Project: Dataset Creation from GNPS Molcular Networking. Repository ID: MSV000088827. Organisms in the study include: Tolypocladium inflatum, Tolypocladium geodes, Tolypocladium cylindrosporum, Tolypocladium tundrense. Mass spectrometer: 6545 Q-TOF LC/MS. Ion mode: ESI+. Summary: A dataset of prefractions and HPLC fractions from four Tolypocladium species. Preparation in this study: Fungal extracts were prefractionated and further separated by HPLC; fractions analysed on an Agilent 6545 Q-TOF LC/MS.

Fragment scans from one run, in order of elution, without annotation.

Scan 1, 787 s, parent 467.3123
[105.0672 ... 4% / 119.0846 ... 13% / 178.1192 ... 4% / 184.0965 ... 16% / 263.1611 ... 4% / 319.1956 ... 10% / 365.2794 ... 1% / 429.2831 ... 2% / 467.3122 ... 100%]

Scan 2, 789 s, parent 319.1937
[223.1137 ... 8% / 245.0455 ... 3% / 245.1262 ... 5% / 263.1611 ... 6% / 278.0969 ... 12% / 303.1357 ... 7% / 303.1837 ... 26% / 319.1935 ... 100%]

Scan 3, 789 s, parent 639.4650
[69.0686 ... 6% / 131.0861 ... 3% / 310.2404 ... 3% / 435.1837 ... 3% / 451.3227 ... 11% / 539.7205 ... 6% / 596.3774 ... 1% / 639.4634 ... 100%]

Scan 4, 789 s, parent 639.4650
[115.9577 ... 66% / 159.0197 ... 45% / 160.9885 ... 63% / 181.0250 ... 19% / 211.1086 ... 49% / 213.1587 ... 100% / 219.1716 ... 96% / 260.9947 ... 28% / 320.1233 ... 36%]

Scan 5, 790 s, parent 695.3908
[80.0539 ... 29% / 97.1014 ... 6% / 104.1053 ... 41% / 160.1203 ... 25% / 309.2944 ... 8% / 492.1459 ... 28% / 503.2389 ... 3% / 536.8733 ... 16% / 639.3196 ... 37% / 643.4735 ... 11% / 657.3611 ... 48% / 679.4703 ... 5% / 695.3855 ... 100%]

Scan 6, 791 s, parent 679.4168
[67.0540 ... 38% / 128.9505 ... 15% / 136.9321 ... 9% / 161.0813 ... 43% / 219.1741 ... 100% / 323.1787 ... 8% / 324.8227 ... 44% / 325.1924 ... 22% / 380.2660 ... 8% / 419.2204 ... 36% / 613.3266 ... 16% / 657.3786 ... 4% / 663.4248 ... 38% / 679.4096 ... 80%]

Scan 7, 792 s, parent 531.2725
[111.0420 ... 4% / 119.0847 ... 100% / 120.0879 ... 12% / 133.0636 ... 11%]

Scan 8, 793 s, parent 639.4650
[58.0641 ... 11% / 79.0555 ... 5% / 84.0866 ... 45% / 117.0527 ... 12% / 133.0841 ... 27% / 216.0605 ... 18% / 313.1190 ... 11% / 315.1638 ... 10% / 327.1888 ... 21% / 479.1730 ... 29% / 487.7627 ... 8% / 525.2951 ... 7% / 621.4623 ... 27% / 639.4656 ... 100%]

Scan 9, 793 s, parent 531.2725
[59.0607 ... 4% / 119.0855 ... 100% / 120.0889 ... 10% / 133.0636 ... 20% / 135.0797 ... 3% / 235.1488 ... 3% / 243.0996 ... 6% / 531.2702 ... 4%]

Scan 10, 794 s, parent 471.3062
[57.0702 ... 93% / 81.0680 ... 18% / 107.0463 ... 51% / 163.1140 ... 71% / 199.1096 ... 100% / 222.1504 ... 26% / 298.1196 ... 15% / 337.1756 ... 8%]

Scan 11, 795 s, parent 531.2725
[95.0478 ... 4% / 103.0540 ... 3% / 111.0424 ... 9% / 112.0493 ... 3% / 119.0852 ... 100% / 120.0878 ... 12% / 133.0643 ... 24% / 134.0670 ... 4% / 158.0005 ... 4% / 531.2701 ... 5%]

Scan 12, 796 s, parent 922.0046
[93.0675 ... 12% / 221.1358 ... 7% / 470.1708 ... 4% / 770.4857 ... 15% / 777.4573 ... 3% / 922.0024 ... 100%]

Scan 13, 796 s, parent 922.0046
[166.0262 ... 38% / 175.9846 ... 26% / 250.9112 ... 35% / 311.2820 ... 18% / 319.9314 ... 22% / 350.9745 ... 15% / 387.1555 ... 28% / 433.9406 ... 29% / 545.9512 ... 16% / 563.9642 ... 17% / 565.9559 ... 24% / 789.9850 ... 46% / 790.1729 ... 18% / 922.0092 ... 100%]

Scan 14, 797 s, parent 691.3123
[183.1163 ... 5% / 311.2940 ... 5% / 520.3687 ... 2% / 548.5237 ... 2% / 577.3533 ... 3% / 594.5142 ... 2% / 616.9034 ... 5% / 682.3899 ... 4% / 691.3113 ... 100%]

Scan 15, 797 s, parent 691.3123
[59.0506 ... 2% / 181.0250 ... 3% / 285.2548 ... 7% / 296.2541 ... 13% / 330.0735 ... 4% / 387.2316 ... 5% / 411.7188 ... 11% / 455.7554 ... 6% / 539.2770 ... 3% / 571.9896 ... 5% / 639.3442 ... 6% / 650.8906 ... 4% / 657.4685 ... 5% / 691.3100 ... 100%]

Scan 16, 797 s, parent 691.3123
[83.0516 ... 9% / 93.0684 ... 26% / 147.1129 ... 11% / 181.0248 ... 9% / 209.1333 ... 29% / 353.1704 ... 13% / 369.1812 ... 13% / 375.3891 ... 4% / 381.1840 ... 6% / 393.1746 ... 9% / 691.3135 ... 100%]

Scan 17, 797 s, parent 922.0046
[549.3138 ... 4% / 630.9210 ... 6% / 721.0940 ... 4% / 856.0149 ... 6% / 903.5497 ... 6% / 907.5867 ... 3% / 922.0103 ... 100%]

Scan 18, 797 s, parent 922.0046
[243.1227 ... 4% / 321.9294 ... 10% / 328.2194 ... 5% / 403.9483 ... 10% / 433.1491 ... 4% / 453.9486 ... 7% / 533.3044 ... 24% / 545.9580 ... 17% / 565.9612 ... 6% / 593.3540 ... 3% / 676.9232 ... 11% / 886.7736 ... 12% / 922.0081 ... 100%]

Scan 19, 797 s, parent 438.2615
[151.0941 ... 34% / 183.0978 ... 75% / 195.1346 ... 62% / 231.2054 ... 11% / 292.1654 ... 52% / 349.2004 ... 14% / 350.2077 ... 56% / 362.2035 ... 33% / 402.2462 ... 71% / 405.2774 ... 12% / 420.2501 ... 37% / 438.2617 ... 100%]

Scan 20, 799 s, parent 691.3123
[487.0291 ... 7% / 558.7557 ... 3% / 674.4883 ... 3% / 691.3117 ... 100%]

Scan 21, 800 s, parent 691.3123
[59.0597 ... 6% / 149.1354 ... 6% / 189.1277 ... 4% / 195.1051 ... 7% / 222.1496 ... 2% / 333.1865 ... 4% / 557.0713 ... 5% / 691.3115 ... 100%]

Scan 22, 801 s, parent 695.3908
[177.1115 ... 20% / 231.1686 ... 12% / 339.2845 ... 30% / 383.2828 ... 55% / 641.4417 ... 17% / 687.0017 ... 19% / 687.4924 ... 11% / 695.3884 ... 100%]

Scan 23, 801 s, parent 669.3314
[85.0738 ... 63% / 112.0864 ... 25% / 141.1111 ... 100% / 283.2612 ... 88% / 370.1786 ... 16% / 458.2817 ... 14% / 475.0132 ... 12% / 613.2814 ... 6% / 614.2648 ... 8% / 654.4771 ... 12% / 655.4917 ... 33% / 669.3308 ... 96%]

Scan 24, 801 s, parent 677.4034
[93.0330 ... 18% / 288.1914 ... 56% / 319.2425 ... 91% / 334.2847 ... 19% / 374.7634 ... 26% / 391.1919 ... 12% / 399.3312 ... 19% / 515.9391 ... 25% / 560.2982 ... 39% / 677.4004 ... 100%]

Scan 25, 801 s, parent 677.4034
[219.1733 ... 47% / 240.1036 ... 27% / 339.2973 ... 18% / 362.1759 ... 43% / 365.2314 ... 100% / 378.1344 ... 26% / 379.2567 ... 20% / 402.2260 ... 22% / 441.1581 ... 9% / 677.3976 ... 36%]

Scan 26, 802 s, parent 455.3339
[64.9775 ... 43% / 75.0250 ... 100% / 109.0987 ... 37% / 192.9565 ... 64% / 192.9735 ... 15% / 331.3229 ... 17% / 388.2990 ... 48% / 455.3369 ... 51%]

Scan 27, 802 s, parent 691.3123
[133.0993 ... 3% / 317.2078 ... 4% / 327.2003 ... 2% / 349.1225 ... 1% / 675.1855 ... 5% / 682.7890 ... 9% / 691.3123 ... 100%]

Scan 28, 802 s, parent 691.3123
[58.0641 ... 5% / 68.0568 ... 3% / 244.1288 ... 10% / 283.2615 ... 4% / 369.1872 ... 6% / 380.3667 ... 3% / 391.8388 ... 2% / 409.4339 ... 6% / 601.5284 ... 2% / 623.0897 ... 1% / 639.3522 ... 1% / 691.3118 ... 100%]

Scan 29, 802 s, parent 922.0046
[71.0846 ... 29% / 560.3392 ... 3% / 741.9510 ... 5% / 788.7447 ... 4% / 789.7994 ... 5% / 873.0242 ... 12% / 922.0116 ... 100%]

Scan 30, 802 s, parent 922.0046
[89.0589 ... 20% / 112.0992 ... 6% / 121.0986 ... 36% / 167.9366 ... 13% / 229.1495 ... 4% / 511.7504 ... 12% / 795.4423 ... 6% / 913.3646 ... 25% / 922.0058 ... 100%]

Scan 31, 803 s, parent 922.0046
[229.9229 ... 16% / 238.9537 ... 20% / 321.9268 ... 21% / 431.9358 ... 8% / 453.9528 ... 10% / 525.9574 ... 10% / 566.9398 ... 12% / 566.9711 ... 20% / 675.9815 ... 12% / 677.9725 ... 30% / 789.9849 ... 24% / 807.9905 ... 14% / 837.4949 ... 9% / 922.0095 ... 100%]

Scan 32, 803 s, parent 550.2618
[81.0299 ... 24% / 371.1872 ... 23% / 385.3380 ... 7% / 461.9497 ... 26% / 506.3253 ... 19% / 513.3397 ... 16% / 550.2616 ... 100%]

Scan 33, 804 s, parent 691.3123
[115.0761 ... 2% / 129.1036 ... 9% / 243.0757 ... 8% / 449.1835 ... 5% / 500.3377 ... 2% / 546.1691 ... 1% / 597.4822 ... 3% / 662.4827 ... 5% / 678.4251 ... 4% / 691.3121 ... 100%]

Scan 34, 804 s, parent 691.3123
[58.9623 ... 7% / 135.0791 ... 4% / 181.0244 ... 8% / 199.0695 ... 4% / 369.1805 ... 7% / 505.3615 ... 1% / 550.3812 ... 5% / 616.4049 ... 14% / 691.3107 ... 100%]

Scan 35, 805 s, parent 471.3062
[299.0324 ... 100% / 301.2206 ... 5% / 361.6740 ... 14% / 383.0562 ... 44% / 415.1864 ... 58% / 427.1099 ... 60% / 454.3086 ... 54%]

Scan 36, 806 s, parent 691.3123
[71.0851 ... 6% / 93.0678 ... 11% / 114.9608 ... 7% / 369.1893 ... 2% / 381.2492 ... 4% / 392.1635 ... 7% / 392.2035 ... 3% / 414.1884 ... 2% / 487.4082 ... 12% / 487.4357 ... 4% / 531.2537 ... 4% / 639.3474 ... 4% / 657.4629 ... 3% / 691.3119 ... 100%]

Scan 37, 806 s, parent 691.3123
[55.0542 ... 41% / 57.0683 ... 68% / 58.0664 ... 36% / 83.0476 ... 86% / 181.0285 ... 36% / 182.0275 ... 63% / 184.0730 ... 44% / 200.1362 ... 52% / 204.0641 ... 19% / 214.9200 ... 37% / 236.1364 ... 36% / 241.0578 ... 43% / 442.1214 ... 14% / 691.3073 ... 100%]

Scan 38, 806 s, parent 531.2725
[119.0846 ... 100% / 121.0635 ... 13% / 133.0632 ... 36% / 191.0860 ... 9% / 420.3199 ... 13% / 475.2246 ... 6%]

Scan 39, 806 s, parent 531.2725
[69.0329 ... 11% / 83.0490 ... 8% / 90.9773 ... 3% / 104.0617 ... 11% / 119.0841 ... 100% / 180.0638 ... 19% / 310.1792 ... 8% / 427.2461 ... 5% / 519.3215 ... 3%]

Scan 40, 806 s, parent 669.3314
[89.0585 ... 33% / 133.0835 ... 21% / 155.0699 ... 10% / 181.0244 ... 27% / 245.0939 ... 19% / 283.2625 ... 69% / 330.9005 ... 5% / 475.3389 ... 7% / 557.2016 ... 6% / 613.2675 ... 18% / 669.3348 ... 100%]

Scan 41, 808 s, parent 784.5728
[87.0446 ... 20% / 87.0626 ... 4% / 97.0981 ... 11% / 221.0838 ... 5% / 242.0633 ... 12% / 281.0484 ... 12% / 309.2762 ... 100% / 311.2818 ... 13% / 325.3110 ... 5% / 350.2114 ... 4% / 391.1730 ... 24% / 405.2415 ... 6% / 441.3674 ... 4% / 784.5709 ... 54%]

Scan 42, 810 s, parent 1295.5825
[659.2867 ... 100% / 660.2898 ... 44% / 661.2922 ... 10%]

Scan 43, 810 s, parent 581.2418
[55.0540 ... 24% / 57.0706 ... 100% / 83.0491 ... 65% / 91.0543 ... 34% / 107.0850 ... 15% / 109.0989 ... 12% / 119.0840 ... 13% / 141.0696 ... 23% / 147.1169 ... 36% / 151.0155 ... 20% / 163.0146 ... 15% / 227.0454 ... 15% / 283.2615 ... 15% / 337.0212 ... 15%]

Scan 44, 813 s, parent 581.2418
[163.0106 ... 6% / 184.9975 ... 8% / 239.0450 ... 10% / 280.1592 ... 4% / 283.2622 ... 9% / 284.2655 ... 5% / 337.0199 ... 7% / 352.9598 ... 4% / 393.0853 ... 4% / 469.1090 ... 2% / 525.1770 ... 19% / 565.3282 ... 3% / 566.4265 ... 2% / 581.2411 ... 100%]

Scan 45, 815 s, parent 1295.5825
[659.2844 ... 100% / 659.7812 ... 4% / 660.2888 ... 32% / 661.2849 ... 4% / 977.4326 ... 16% / 977.9335 ... 19% / 978.4390 ... 3% / 1295.5793 ... 82%]

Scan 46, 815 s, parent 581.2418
[90.0621 ... 5% / 133.0868 ... 2% / 147.1264 ... 1% / 275.1637 ... 3% / 283.2611 ... 11% / 284.2647 ... 5% / 337.0265 ... 3% / 393.0847 ... 10% / 469.1098 ... 2% / 525.1758 ... 17% / 526.1825 ... 3% / 527.1899 ... 2% / 565.4396 ... 2% / 581.2418 ... 100%]

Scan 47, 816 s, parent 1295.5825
[659.2847 ... 100% / 660.2881 ... 29% / 661.2915 ... 5% / 977.4376 ... 8% / 977.9327 ... 11% / 978.4384 ... 15% / 1295.5819 ... 85%]

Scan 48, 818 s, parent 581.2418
[57.0705 ... 100% / 83.0845 ... 13% / 141.0694 ... 27% / 147.1167 ... 25% / 175.0166 ... 25% / 239.0446 ... 19% / 284.2630 ... 13% / 337.0233 ... 88% / 393.0879 ... 23% / 413.0526 ... 21% / 469.1191 ... 21% / 470.1200 ... 16% / 525.1769 ... 16% / 526.1833 ... 17%]

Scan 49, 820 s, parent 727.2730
[90.9754 ... 10% / 189.0305 ... 5% / 555.3417 ... 4% / 659.2853 ... 100% / 659.3671 ... 3% / 660.2881 ... 29% / 661.2874 ... 5% / 662.3240 ... 3% / 710.3118 ... 3% / 727.2748 ... 70%]

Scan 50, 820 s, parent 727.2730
[90.9755 ... 38% / 301.2251 ... 3% / 391.1633 ... 3% / 411.2450 ... 5% / 659.2871 ... 100% / 660.2901 ... 36% / 661.2949 ... 5%]

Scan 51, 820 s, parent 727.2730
[86.0585 ... 100% / 90.9769 ... 98% / 301.2061 ... 80% / 399.1998 ... 23% / 573.3101 ... 61% / 582.2325 ... 54% / 659.2849 ... 70%]

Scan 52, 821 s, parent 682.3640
[55.0558 ... 28% / 57.0691 ... 51% / 93.0680 ... 16% / 126.0563 ... 51% / 223.1452 ... 13% / 245.1107 ... 36% / 292.0204 ... 33% / 345.1866 ... 17% / 350.1704 ... 29% / 425.1441 ... 10% / 529.1011 ... 7% / 563.1395 ... 19% / 581.2381 ... 100% / 594.4423 ... 31%]

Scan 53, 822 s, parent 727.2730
[90.9765 ... 16% / 297.1791 ... 3% / 369.0725 ... 9% / 470.2841 ... 6% / 489.1351 ... 6% / 512.3788 ... 3% / 659.2845 ... 100% / 660.2900 ... 63% / 661.2861 ... 12% / 662.2939 ... 5% / 686.3919 ... 4% / 727.2734 ... 78%]

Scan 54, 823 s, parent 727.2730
[90.9769 ... 12% / 133.0831 ... 6% / 148.9350 ... 5% / 261.2198 ... 7% / 263.1452 ... 7% / 297.2802 ... 4% / 330.9701 ... 5% / 592.7310 ... 6% / 659.2849 ... 100% / 660.2887 ... 37% / 661.2870 ... 22% / 662.3686 ... 3% / 727.2753 ... 90%]

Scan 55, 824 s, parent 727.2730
[90.9749 ... 18% / 104.1113 ... 5% / 133.0844 ... 6% / 184.0718 ... 6% / 274.9376 ... 12% / 297.2743 ... 6% / 301.2158 ... 6% / 317.1316 ... 6% / 392.2468 ... 7% / 496.9991 ... 7% / 659.2868 ... 100% / 659.9647 ... 6% / 660.2920 ... 34% / 661.2875 ... 9%]

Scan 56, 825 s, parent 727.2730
[90.9772 ... 26% / 429.0874 ... 12% / 659.2810 ... 100% / 659.8129 ... 3% / 660.1622 ... 4% / 660.2853 ... 50% / 661.2972 ... 11% / 711.5164 ... 10% / 727.2719 ... 78%]

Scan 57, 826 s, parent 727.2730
[64.9772 ... 16% / 87.0432 ... 17% / 90.9778 ... 53% / 102.0680 ... 37% / 242.9146 ... 13% / 259.1636 ... 8% / 284.0428 ... 27% / 297.2742 ... 25% / 301.2074 ... 17% / 433.9305 ... 6% / 613.3443 ... 9% / 659.2858 ... 100% / 660.2867 ... 46% / 661.2967 ... 27%]

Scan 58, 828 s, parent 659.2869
[55.0562 ... 9% / 86.0970 ... 57% / 189.0896 ... 44% / 194.1496 ... 11% / 264.1652 ... 36% / 302.8542 ... 4% / 332.1037 ... 100% / 389.2376 ... 27% / 415.2074 ... 15% / 476.2710 ... 16%]

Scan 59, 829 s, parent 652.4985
[89.0591 ... 30% / 96.9216 ... 4% / 309.2764 ... 100% / 310.2816 ... 30% / 312.2837 ... 4% / 339.0278 ... 5% / 469.1097 ... 4% / 525.1782 ... 5% / 581.2424 ... 9% / 608.3795 ... 3%]

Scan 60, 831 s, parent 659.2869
[211.0928 ... 3% / 213.1222 ... 2% / 227.1811 ... 1% / 289.1586 ... 6% / 301.2117 ... 35% / 372.8965 ... 3% / 377.3173 ... 7% / 387.2641 ... 1% / 464.1404 ... 3% / 616.1470 ... 8% / 620.6300 ... 1% / 657.5200 ... 9% / 659.2822 ... 100%]

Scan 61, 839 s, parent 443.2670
[101.0419 ... 3% / 149.0207 ... 10% / 163.1435 ... 5% / 177.0079 ... 5% / 225.1377 ... 4% / 323.2243 ... 100% / 323.7336 ... 5% / 324.2286 ... 35% / 341.0149 ... 5% / 365.3248 ... 8% / 372.1732 ... 4% / 379.2504 ... 4% / 401.1385 ... 5% / 443.2637 ... 18%]

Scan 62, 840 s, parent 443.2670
[57.0701 ... 5% / 81.0329 ... 5% / 82.9780 ... 5% / 98.9748 ... 8% / 103.0432 ... 7% / 109.0331 ... 6% / 109.0661 ... 9% / 131.0000 ... 12% / 137.0641 ... 36% / 139.0744 ... 8% / 242.1006 ... 8% / 245.1591 ... 6% / 323.2239 ... 100% / 324.2286 ... 13%]

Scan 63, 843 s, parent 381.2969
[119.0857 ... 17% / 186.1335 ... 18% / 241.1922 ... 32% / 255.1060 ... 32% / 303.1565 ... 67% / 339.3440 ... 25% / 356.1178 ... 100%]

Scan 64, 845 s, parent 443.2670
[133.0992 ... 9% / 183.1114 ... 4% / 271.2346 ... 9% / 323.2246 ... 100% / 324.2260 ... 26% / 363.1759 ... 4% / 368.2489 ... 5% / 371.7929 ... 4% / 397.2613 ... 24% / 425.3089 ... 7% / 429.3098 ... 4% / 443.2672 ... 20%]

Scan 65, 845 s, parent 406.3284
[57.0692 ... 100% / 71.0826 ... 5% / 143.0168 ... 96% / 194.0393 ... 44% / 197.1364 ... 23% / 221.1759 ... 17% / 302.1712 ... 46% / 355.1105 ... 43% / 360.3211 ... 40% / 361.1917 ... 6% / 361.3238 ... 15% / 373.1647 ... 8% / 390.3063 ... 22% / 406.3335 ... 50%]

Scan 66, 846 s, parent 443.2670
[71.0866 ... 7% / 112.9929 ... 4% / 201.1208 ... 5% / 323.2256 ... 100% / 324.2269 ... 20% / 326.2228 ... 4% / 379.2437 ... 3% / 382.2559 ... 4% / 397.2603 ... 19% / 397.3433 ... 8% / 398.2652 ... 4% / 399.2685 ... 5% / 443.2672 ... 18%]

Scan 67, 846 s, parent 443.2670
[95.0152 ... 5% / 107.0047 ... 4% / 112.9909 ... 10% / 125.0626 ... 4% / 131.0008 ... 10% / 169.0507 ... 6% / 171.1131 ... 4% / 194.9349 ... 3% / 219.1412 ... 7% / 221.1576 ... 7% / 323.2258 ... 100% / 324.2271 ... 17% / 325.2259 ... 4%]

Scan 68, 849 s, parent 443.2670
[130.9993 ... 6% / 177.0083 ... 7% / 323.2247 ... 100% / 324.2291 ... 21% / 379.2529 ... 3% / 397.2595 ... 14% / 443.2657 ... 10%]

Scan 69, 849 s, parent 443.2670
[84.9594 ... 3% / 98.9748 ... 6% / 112.9894 ... 12% / 125.0653 ... 4% / 131.0008 ... 8% / 167.1091 ... 4% / 199.1106 ... 4% / 323.2248 ... 100% / 324.2285 ... 25%]

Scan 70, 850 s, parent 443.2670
[323.2252 ... 100% / 324.2284 ... 22% / 373.2651 ... 3% / 397.2605 ... 27% / 398.2623 ... 5% / 443.2686 ... 19%]

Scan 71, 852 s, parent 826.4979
[88.9964 ... 3% / 145.9056 ... 2% / 289.2520 ... 1% / 329.2401 ... 2% / 674.6872 ... 2% / 753.4599 ... 2% / 756.9536 ... 2% / 769.5875 ... 1% / 826.4981 ... 100%]

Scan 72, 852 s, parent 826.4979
[71.0849 ... 8% / 310.2103 ... 4% / 329.2417 ... 33% / 349.2657 ... 5% / 414.1771 ... 9% / 429.4104 ... 4% / 440.1957 ... 19% / 455.1754 ... 8% / 456.1946 ... 5% / 469.1918 ... 4% / 482.2039 ... 9% / 486.1971 ... 6% / 754.4625 ... 4% / 826.4987 ... 100%]

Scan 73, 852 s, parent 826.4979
[88.9962 ... 36% / 172.9148 ... 5% / 201.9295 ... 6% / 329.2415 ... 100% / 330.2441 ... 52% / 397.1747 ... 10% / 398.1785 ... 10% / 414.1788 ... 55% / 415.1798 ... 13% / 429.1663 ... 6% / 439.1802 ... 6% / 440.1949 ... 32% / 482.2056 ... 6% / 755.4725 ... 8%]

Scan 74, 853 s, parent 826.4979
[88.9960 ... 1% / 184.0723 ... 4% / 204.9534 ... 4% / 285.0652 ... 3% / 330.2435 ... 1% / 429.1599 ... 5% / 440.1942 ... 3% / 471.2513 ... 2% / 594.2087 ... 1% / 722.3586 ... 2% / 760.0800 ... 1% / 809.5320 ... 3% / 811.3978 ... 3% / 826.4965 ... 100%]

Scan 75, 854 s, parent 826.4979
[88.9984 ... 32% / 184.0717 ... 21% / 227.9420 ... 9% / 258.9558 ... 6% / 328.9879 ... 6% / 329.2416 ... 21% / 330.2440 ... 11% / 416.2006 ... 8% / 440.1942 ... 29% / 482.2049 ... 15% / 512.2219 ... 6% / 753.4639 ... 19% / 754.4639 ... 6% / 826.4966 ... 100%]

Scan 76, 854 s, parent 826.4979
[62.9813 ... 13% / 88.9968 ... 33% / 89.0599 ... 8% / 147.9177 ... 9% / 329.2417 ... 100% / 330.2448 ... 12% / 343.1490 ... 7% / 414.1797 ... 34% / 415.1840 ... 22% / 416.1786 ... 11% / 429.2039 ... 10% / 440.1939 ... 21% / 441.2000 ... 9% / 443.2035 ... 7%]

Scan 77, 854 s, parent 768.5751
[64.9769 ... 9% / 93.0108 ... 9% / 104.9911 ... 13% / 141.9699 ... 7% / 240.0802 ... 8% / 329.2418 ... 100% / 330.2422 ... 24% / 343.2593 ... 16% / 371.2485 ... 7% / 428.2775 ... 15% / 429.2773 ... 51% / 430.2780 ... 16% / 463.3195 ... 23% / 503.3080 ... 12%]

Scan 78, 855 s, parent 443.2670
[323.2247 ... 100% / 324.2282 ... 22% / 397.2613 ... 12% / 398.2635 ... 11% / 443.2664 ... 19%]

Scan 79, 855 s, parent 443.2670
[56.9641 ... 6% / 69.0699 ... 4% / 85.0990 ... 6% / 112.9905 ... 31% / 121.0315 ... 5% / 125.0619 ... 4% / 161.1300 ... 5% / 165.0978 ... 5% / 166.0953 ... 4% / 170.0635 ... 5% / 181.0501 ... 5% / 323.2257 ... 100% / 324.2276 ... 38% / 325.2299 ... 5%]

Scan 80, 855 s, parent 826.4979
[101.0597 ... 4% / 140.0387 ... 1% / 155.0093 ... 4% / 329.2456 ... 6% / 414.1812 ... 5% / 462.2402 ... 2% / 482.2106 ... 2% / 653.3838 ... 3% / 689.6653 ... 5% / 690.6110 ... 3% / 748.5580 ... 4% / 760.2654 ... 1% / 818.5667 ... 4% / 826.4980 ... 100%]

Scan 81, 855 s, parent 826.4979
[69.0704 ... 9% / 88.9973 ... 15% / 193.9652 ... 7% / 206.1637 ... 6% / 206.9660 ... 5% / 329.2414 ... 14% / 397.1684 ... 5% / 414.1773 ... 16% / 440.1945 ... 9% / 482.2046 ... 6% / 483.2132 ... 9% / 495.1955 ... 6% / 753.4664 ... 9% / 826.4979 ... 100%]

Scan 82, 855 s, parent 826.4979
[62.9821 ... 13% / 88.9969 ... 23% / 121.0994 ... 12% / 202.9284 ... 7% / 257.9555 ... 7% / 329.2422 ... 100% / 330.2449 ... 25% / 398.1784 ... 7% / 414.1796 ... 21% / 415.1809 ... 29% / 419.2036 ... 7% / 440.1966 ... 16% / 470.2019 ... 8% / 681.4382 ... 7%]

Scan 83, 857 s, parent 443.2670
[133.0834 ... 4% / 163.1463 ... 4% / 323.2233 ... 100% / 324.2288 ... 15% / 397.2601 ... 16% / 443.2682 ... 12%]

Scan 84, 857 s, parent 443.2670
[71.0133 ... 5% / 82.9792 ... 8% / 84.9590 ... 10% / 112.9888 ... 5% / 133.0992 ... 3% / 137.0982 ... 4% / 158.1085 ... 3% / 193.1258 ... 6% / 198.1218 ... 3% / 253.1799 ... 5% / 323.2254 ... 100% / 324.2255 ... 13% / 400.2387 ... 4%]

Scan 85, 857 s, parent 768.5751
[329.2415 ... 6% / 338.1876 ... 4% / 341.3085 ... 5% / 342.3018 ... 3% / 386.2466 ... 4% / 394.2191 ... 3% / 412.2272 ... 6% / 428.1169 ... 4% / 433.0405 ... 7% / 696.4976 ... 12% / 697.4995 ... 3% / 752.5215 ... 4% / 753.5167 ... 4% / 768.5753 ... 100%]

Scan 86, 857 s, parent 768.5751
[104.9933 ... 15% / 115.0550 ... 9% / 218.0412 ... 8% / 329.2419 ... 100% / 330.2454 ... 24% / 343.2575 ... 10% / 371.2502 ... 12% / 428.2774 ... 38% / 429.2753 ... 98% / 430.2771 ... 23% / 463.3185 ... 22% / 485.3022 ... 9% / 503.3084 ... 18% / 768.5693 ... 9%]

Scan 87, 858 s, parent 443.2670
[273.1830 ... 5% / 323.2243 ... 100% / 324.2289 ... 24% / 325.1488 ... 4% / 341.0159 ... 8% / 374.2657 ... 3% / 379.2494 ... 6% / 397.2639 ... 15% / 398.2639 ... 13% / 443.2672 ... 19%]

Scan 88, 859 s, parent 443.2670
[56.9633 ... 6% / 98.9738 ... 8% / 109.0320 ... 3% / 112.9895 ... 19% / 131.0021 ... 4% / 173.0965 ... 4% / 323.2244 ... 100% / 324.2287 ... 32% / 325.2243 ... 4%]

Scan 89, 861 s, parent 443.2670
[63.0856 ... 29% / 82.9800 ... 25% / 97.0325 ... 67% / 107.0070 ... 36% / 109.0330 ... 84% / 112.9908 ... 62% / 123.0480 ... 28% / 125.0624 ... 33% / 139.0784 ... 32% / 149.0606 ... 24% / 179.1104 ... 48% / 180.1117 ... 33% / 323.2256 ... 100% / 324.2284 ... 71%]

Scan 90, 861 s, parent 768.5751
[115.9580 ... 10% / 163.0150 ... 13% / 250.1386 ... 9% / 329.2416 ... 100% / 330.2483 ... 17% / 337.1815 ... 9% / 343.2576 ... 14% / 366.2150 ... 9% / 371.2518 ... 10% / 429.2761 ... 84% / 430.2777 ... 14% / 463.3167 ... 34% / 485.3004 ... 15% / 503.3099 ... 24%]

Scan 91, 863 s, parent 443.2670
[98.9744 ... 11% / 103.0064 ... 4% / 112.9904 ... 16% / 141.0011 ... 4% / 147.1137 ... 4% / 147.9829 ... 4% / 151.0758 ... 5% / 165.0935 ... 5% / 171.1168 ... 5% / 173.0626 ... 4% / 240.1737 ... 6% / 255.1696 ... 6% / 323.2258 ... 100% / 324.2264 ... 25%]
